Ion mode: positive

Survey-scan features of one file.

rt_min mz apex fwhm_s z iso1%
0.73 612.884 1.2e2 4 - -
0.73 613.873 1.2e2 4 - -
0.73 444.829 1.2e2 3 - -
0.73 700.801 1.2e2 4 - -
0.73 555.856 9.6e1 3 - -
0.73 611.886 9.2e1 4 - -
0.74 109.998 8.1e2 3 - -
0.74 213.915 3.3e2 4 - -
0.74 225.986 2.6e2 4 - -
0.74 114.988 1.9e2 4 - -
0.74 112.968 1.1e2 5 - -
0.74 214.916 9.9e1 2 - -
0.76 322.864 6.9e2 2 - -
0.76 321.867 2.9e2 2 - -
0.78 458.769 4.3e2 3 - -
0.78 274.875 3.0e2 3 - -
0.78 526.756 2.2e2 2 - -
0.78 442.796 1.7e2 3 - -
0.78 190.913 1.2e2 3 - -
0.79 716.609 3.3e2 2 - -
0.79 718.607 2.2e2 4 - -
0.79 290.845 3.0e3 4 - -
0.79 206.882 1.7e3 3 - -
0.79 122.923 1.2e3 4 - -
0.79 292.846 9.8e2 3 - -
0.79 208.885 5.4e2 3 - -
0.79 380.765 4.9e2 3 - -
0.79 632.650 3.4e2 2 - -
0.79 464.726 2.6e2 2 - -
0.79 548.690 2.4e2 2 - -
0.79 634.647 2.4e2 3 - -
0.79 124.924 2.2e2 4 - -
0.79 460.767 2.2e2 4 - -
0.79 294.845 1.3e2 2 - -
0.80 708.598 1.6e2 2 - -
0.82 112.896 8.5e2 2 - -
0.82 114.894 4.2e2 2 - -
0.82 204.870 3.4e2 3 - -
0.83 175.119 2.6e2 2 - -
0.83 222.029 1.7e2 2 - -
0.84 185.033 7.3e2 3 - -
0.84 171.018 2.9e2 2 - -
0.84 296.066 2.1e2 2 - -
0.84 184.073 1.2e2 3 - -
0.84 105.111 1.1e2 2 - -
0.85 348.774 1.2e2 3 - -
0.85 446.754 1.1e2 4 - -
0.85 130.046 5.7e2 4 - -
0.85 258.109 2.4e2 3 - -
0.85 186.018 2.3e2 3 - -
0.85 102.054 2.0e2 4 - -
0.85 310.824 1.4e2 3 - -
0.86 148.058 6.5e2 6 - -
0.86 147.075 4.7e2 4 - -
0.86 104.070 3.0e2 3 - -
0.86 215.019 3.0e2 3 - -
0.88 219.027 2.6e2 5 - -
0.89 455.113 1.3e3 3 - -
0.90 138.052 4.9e2 2 - -
0.90 457.113 1.9e2 2 - -
0.90 293.060 1.2e3 2 - -
0.90 517.004 1.9e2 4 - -
0.91 490.177 5.6e2 4 - -
0.92 543.128 1.2e3 3 1 20
0.92 261.038 1.3e2 3 - -
0.92 247.047 1.1e2 4 - -
0.93 348.068 1.1e3 3 1 18
0.93 325.111 5.6e2 2 - -
0.93 335.062 4.7e2 2 - -
0.93 343.123 3.4e2 2 - -
0.93 116.069 2.9e2 3 - -
0.93 127.039 2.4e2 4 - -
0.93 161.092 2.1e2 3 - -
0.93 145.050 1.8e2 3 - -
0.93 123.055 1.7e2 2 - -
0.93 685.234 1.4e2 2 - -
0.93 706.183 1.3e2 2 - -
0.93 332.136 1.3e2 3 - -
0.93 163.060 1.2e2 3 - -
0.93 361.135 1.2e2 2 - -
0.93 523.187 1.2e2 2 - -
0.93 527.156 9.7e1 3 - -
0.94 276.120 4.3e2 3 - -
0.94 1065.313 3.2e2 4 1 36
0.94 503.207 2.6e2 3 1 26
0.94 1407.429 2.0e2 4 1 65
0.94 489.190 2.0e2 3 - -
0.94 707.211 1.7e2 4 - -
0.94 381.646 1.4e2 4 - -
0.94 1749.535 1.2e2 3 - -
0.94 484.116 1.2e2 4 - -
0.94 279.045 1.0e2 5 - -
0.94 1578.987 9.9e1 3 - -
0.95 381.063 4.0e3 11 - -
0.95 382.074 1.4e3 7 - -
0.95 383.076 1.1e3 7 1 19
0.95 723.194 7.9e2 3 1 27
0.95 365.103 7.3e2 7 1 15
0.95 263.014 5.9e2 11 - -
0.95 613.156 9.6e1 3 - -
0.96 460.200 3.1e2 4 1 21
0.96 1543.357 1.3e2 3 1 59
0.96 118.086 2.2e2 3 - -
0.96 1201.235 1.1e2 5 - -
0.97 242.989 4.3e2 3 1 9
0.97 859.119 2.0e2 7 - -
0.97 623.060 1.7e2 2 - -
0.97 280.946 9.4e1 4 - -
0.98 517.005 2.4e2 8 - -
0.99 277.031 2.9e2 8 - -
0.99 797.126 1.1e2 7 - -
1.03 723.201 1.3e2 6 - -
1.23 276.117 1.1e2 5 - -
1.24 276.121 1.3e2 5 - -
1.29 365.101 9.6e1 6 - -
1.33 118.086 1.7e2 3 1 12
1.34 484.116 2.9e2 2 - -
1.34 161.092 1.2e2 3 - -
1.34 364.068 1.0e2 2 - -
1.34 146.092 9.9e1 2 - -
1.34 348.066 1.1e3 3 1 20
1.34 277.033 1.7e2 5 1 17
1.35 185.009 1.0e2 5 - -
1.43 150.058 1.5e2 7 - -
1.43 133.033 9.6e1 7 - -
1.51 169.013 1.1e2 8 - -
1.52 242.988 1.5e2 5 - -
1.55 129.018 1.4e2 9 - -
1.56 393.984 1.5e2 6 - -
1.56 139.004 1.4e2 9 - -
1.56 139.002 1.5e2 7 - -
1.56 215.017 9.7e1 6 - -
1.70 337.089 1.1e2 9 2 32
1.79 123.042 4.5e2 5 1 11
1.80 165.053 4.9e2 10 - -
1.81 643.168 6.7e2 4 1 29
1.81 322.083 5.4e2 3 2 29
1.81 514.125 1.5e2 4 - -
1.81 130.050 1.2e2 5 - -
1.81 323.082 1.0e2 3 2 36
1.82 330.060 2.2e2 4 1 18
1.84 332.133 4.0e2 3 1 15
1.88 308.086 1.0e2 5 - -
1.89 613.158 6.7e2 3 1 28
1.89 182.079 5.2e2 6 - -
1.89 307.076 4.4e2 4 - -
1.89 136.075 2.0e2 5 1 11
1.89 484.112 1.6e2 4 1 23
1.89 307.583 1.3e2 4 - -
1.89 355.076 1.0e2 3 - -
1.89 346.054 1.8e2 4 - -
1.90 101.023 1.3e2 6 - -
1.96 348.070 4.7e2 4 1 14
1.96 132.101 3.3e2 4 - -
1.98 136.060 4.8e2 3 1 12
1.99 269.108 5.3e2 4 - -
2.05 132.098 5.3e2 3 - -
2.05 152.057 2.1e2 3 - -
2.05 284.100 1.0e2 4 1 23
2.11 346.113 1.7e2 4 - -
2.13 334.165 1.4e2 4 - -
2.17 229.154 1.5e2 5 - -
2.19 261.146 1.0e2 4 - -
2.28 335.132 1.2e2 4 1 17
2.42 305.124 1.8e2 4 - -
2.55 167.091 1.8e2 4 1 13
2.55 166.079 7.9e2 2 - -
2.55 120.075 6.7e2 2 - -
2.55 167.089 1.9e2 4 1 13
2.55 121.083 1.4e2 4 - -
2.60 434.158 1.6e2 6 1 20
2.61 368.099 1.2e2 3 - -
2.64 384.114 1.8e2 3 1 23
2.67 281.151 1.8e2 3 - -
2.71 220.115 6.7e2 2 - -
2.71 242.099 1.9e2 3 - -
2.71 308.092 1.8e2 4 - -
2.71 221.122 9.5e1 3 - -
2.73 219.133 2.5e2 3 - -
2.78 404.149 2.1e2 3 - -
2.86 203.139 1.3e2 3 - -
2.86 233.150 9.9e1 3 - -
2.91 363.164 1.4e2 4 - -
2.93 474.171 8.6e2 3 1 26
2.93 319.137 3.0e2 3 - -
3.04 298.098 1.4e2 2 - -
3.05 501.125 4.0e2 2 1 22
3.09 231.170 9.9e1 5 - -
3.10 235.144 2.9e2 3 - -
3.12 229.155 9.4e1 7 - -
3.14 448.191 1.0e3 3 1 27
3.20 205.096 3.9e2 3 - -
3.21 593.198 1.4e2 3 - -
3.22 411.090 1.2e2 2 - -
3.23 307.169 2.2e2 4 1 20
3.26 561.241 2.9e2 3 1 39
3.30 359.229 1.6e2 4 - -
3.35 757.220 1.4e2 3 - -
3.36 231.170 2.7e2 3 - -
3.41 599.160 1.1e2 5 1 34
